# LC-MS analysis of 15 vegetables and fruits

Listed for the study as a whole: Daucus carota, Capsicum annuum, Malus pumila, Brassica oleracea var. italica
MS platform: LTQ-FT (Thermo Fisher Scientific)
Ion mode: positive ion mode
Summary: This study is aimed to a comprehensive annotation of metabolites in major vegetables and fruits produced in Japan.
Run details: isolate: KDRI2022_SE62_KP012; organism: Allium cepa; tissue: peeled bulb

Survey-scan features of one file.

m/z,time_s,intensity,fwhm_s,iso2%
423.090,804,6.2e4,30,-
849.217,804,5.0e4,18,-
605.241,807,6.4e4,10,-
1036.803,807,6.2e4,16,-
1188.406,807,5.9e4,32,-
322.095,807,4.5e4,16,-
1207.875,807,3.0e4,17,-
603.155,810,2.7e4,26,-
279.047,810,1.9e4,20,-
384.149,812,4.8e4,30,-
871.247,812,3.7e4,31,-
529.132,812,3.6e4,17,-
1037.320,812,3.1e4,24,-
1036.300,814,5.4e4,27,-
451.109,814,5.1e4,27,-
622.670,814,3.8e4,12,-
1126.837,814,2.7e4,23,-
793.226,817,3.8e4,11,-
370.083,817,3.6e4,12,-
566.229,817,2.3e4,14,-
263.016,817,2.3e4,17,-
947.281,821,2.2e4,30,-
198.098,821,1.5e4,16,-
840.140,841,6.4e4,15,-
471.169,859,2.9e4,16,-
357.096,874,5.0e4,29,-
867.232,874,3.4e4,27,-
441.154,874,2.3e4,22,-
685.217,877,1.9e4,41,-
544.134,880,4.4e4,68,-
839.167,880,2.4e4,22,-
1124.107,880,2.4e4,96,-
216.009,880,2.2e4,27,-
1024.325,880,1.8e4,30,-
531.063,883,4.1e4,36,-
586.062,883,1.8e4,33,-
439.137,883,1.6e4,30,-
846.079,886,2.2e4,26,-
241.155,886,1.7e4,32,-
558.119,890,2.0e4,27,-
736.150,890,1.8e4,16,-
847.062,890,1.7e4,36,-
723.194,890,1.6e4,56,-
750.202,893,3.9e4,16,-
369.010,893,3.2e4,29,-
574.087,893,2.7e4,22,-
198.097,893,1.8e4,42,-
351.013,895,1.8e4,27,-
545.130,895,1.6e4,53,-
673.219,898,4.3e4,14,-
365.105,898,1.4e4,40,-
588.059,904,2.6e4,50,-
601.045,904,1.7e4,42,-
397.055,904,1.4e4,21,-
751.126,908,5.9e4,42,-
427.015,908,4.0e4,50,-
329.006,908,1.3e4,28,-
287.980,912,1.3e4,45,-
365.103,912,9.5e3,42,-
702.266,917,1.9e4,32,-
429.024,917,1.7e4,31,-
568.329,917,9.5e3,75,-
631.005,920,4.9e4,24,-
423.014,920,3.1e4,25,-
238.092,920,1.5e4,31,-
402.086,922,1.3e4,16,-
615.032,925,2.6e4,29,-
616.026,925,1.4e4,39,-
475.175,925,9.2e3,31,-
287.221,925,8.8e3,78,-
145.049,929,4.1e4,331,-
202.052,929,8.1e3,44,-
234.060,933,2.4e4,44,-
959.669,933,1.6e4,25,-
426.008,940,1.5e4,87,-
325.211,940,9.0e3,65,-
310.114,943,4.6e4,87,-
813.279,946,1.3e4,47,-
844.270,946,1.3e4,25,-
397.055,946,9.9e3,50,-
607.078,951,9.6e3,42,-
846.079,957,1.2e4,37,-
613.842,965,2.3e4,43,-
217.081,965,1.7e4,70,-
379.966,965,1.5e4,50,-
195.087,965,5.3e3,49,-
308.099,967,6.6e3,18,-
670.711,970,1.5e4,51,-
369.010,974,1.9e4,58,-
311.105,980,1.7e4,61,-
847.070,980,1.5e4,47,-
499.141,980,1.0e4,71,-
1122.339,983,1.0e4,34,-
339.049,983,9.0e3,29,-
295.094,983,7.2e3,78,-
839.168,987,1.6e4,23,-
321.961,987,1.5e4,59,-
846.071,990,1.2e4,20,-
473.070,990,1.1e4,43,-
671.538,990,6.3e3,20,-
522.167,994,2.2e4,51,-
293.008,994,1.9e4,47,-
460.203,994,1.4e4,68,-
959.670,999,1.6e4,29,-
586.064,999,9.5e3,39,-
216.009,1003,1.4e4,53,-
531.064,1003,1.0e4,49,-
324.122,1007,1.3e4,78,-
365.104,1007,6.5e3,29,-
287.222,1010,9.3e3,26,-
358.114,1022,1.1e4,66,-
437.141,1026,2.6e4,132,-
326.114,1026,9.6e3,50,-
291.129,1037,2.6e4,72,-
322.078,1037,1.0e4,25,-
568.329,1041,1.0e4,36,-
344.133,1054,2.8e4,92,-
492.065,1058,3.2e4,24,-
633.071,1058,3.1e4,50,-
962.238,1062,2.6e4,90,-
677.020,1066,6.2e4,195,-
322.106,1066,2.2e4,69,-
195.087,1066,5.2e3,22,-
359.017,1069,1.7e4,37,-
442.053,1072,2.8e4,41,-
319.071,1076,2.7e4,44,-
488.061,1076,1.7e4,37,-
171.076,1080,6.5e4,69,-
813.208,1080,2.3e4,33,-
839.161,1080,1.9e4,96,-
180.049,1080,1.5e4,30,-
249.205,1080,1.2e4,157,-
614.738,1084,5.7e4,170,-
612.644,1084,5.1e4,212,-
959.681,1084,2.3e4,55,-
274.091,1084,1.2e4,50,-
321.066,1084,1.2e4,61,-
310.113,1088,4.2e4,83,-
571.095,1088,3.1e4,44,-
613.689,1088,2.6e4,102,-
847.065,1088,2.0e4,98,-
846.072,1088,2.0e4,42,-
292.101,1088,1.9e4,61,-
845.077,1088,1.8e4,23,-
550.178,1088,1.7e4,28,-
381.114,1088,1.2e4,46,-
297.047,1088,9.0e3,23,-
259.129,1092,1.1e4,68,-
604.117,1095,1.2e4,27,-
671.961,1099,2.8e4,90,-
959.669,1103,2.2e4,24,-
208.063,1107,2.7e4,47,-
312.127,1116,1.6e4,73,-
672.803,1126,1.2e4,27,-
223.107,1130,1.4e4,63,-
748.640,1135,3.6e4,73,-
165.054,1135,2.4e4,70,-
374.108,1135,1.7e4,40,-
525.199,1139,6.5e4,73,-
307.132,1139,1.7e4,83,-
839.154,1145,1.8e4,37,-
381.007,1145,1.4e4,41,-
363.155,1149,3.3e4,57,-
526.204,1149,2.2e4,46,-
962.233,1152,2.5e4,28,-
180.049,1158,9.3e3,31,-
362.143,1164,6.4e4,53,-
607.200,1164,4.5e4,53,-
266.089,1166,2.7e4,68,-
526.197,1166,1.5e4,21,-
198.097,1173,9.1e3,28,-
216.010,1173,8.6e3,27,-
558.087,1185,5.7e4,17,-
204.086,1185,3.9e4,568,-
550.233,1185,3.1e4,11,-
527.158,1185,2.8e4,25,-
532.134,1185,2.5e4,11,-
310.113,1185,1.7e4,14,-
682.073,1191,3.3e4,18,-
198.184,1191,9.1e3,17,-
521.172,1193,4.9e4,35,-
959.667,1199,6.0e4,19,-
570.091,1201,6.0e4,16,-
409.018,1201,4.2e4,38,-
736.580,1204,4.2e4,16,-
163.060,1215,4.9e4,41,-
973.310,1217,6.5e4,31,-
867.231,1217,5.0e4,13,-
362.144,1217,3.7e4,27,-
751.763,1217,2.8e4,37,-
165.054,1228,2.1e4,28,-
223.107,1232,2.5e4,26,-
919.773,1242,5.6e4,9,-
766.226,1242,5.2e4,9,-
811.268,1246,4.0e4,16,-
670.704,1246,2.7e4,27,-
307.042,1246,1.7e4,12,-
420.185,1258,3.7e4,18,-
525.199,1258,1.6e4,40,-
607.200,1262,2.5e4,31,-
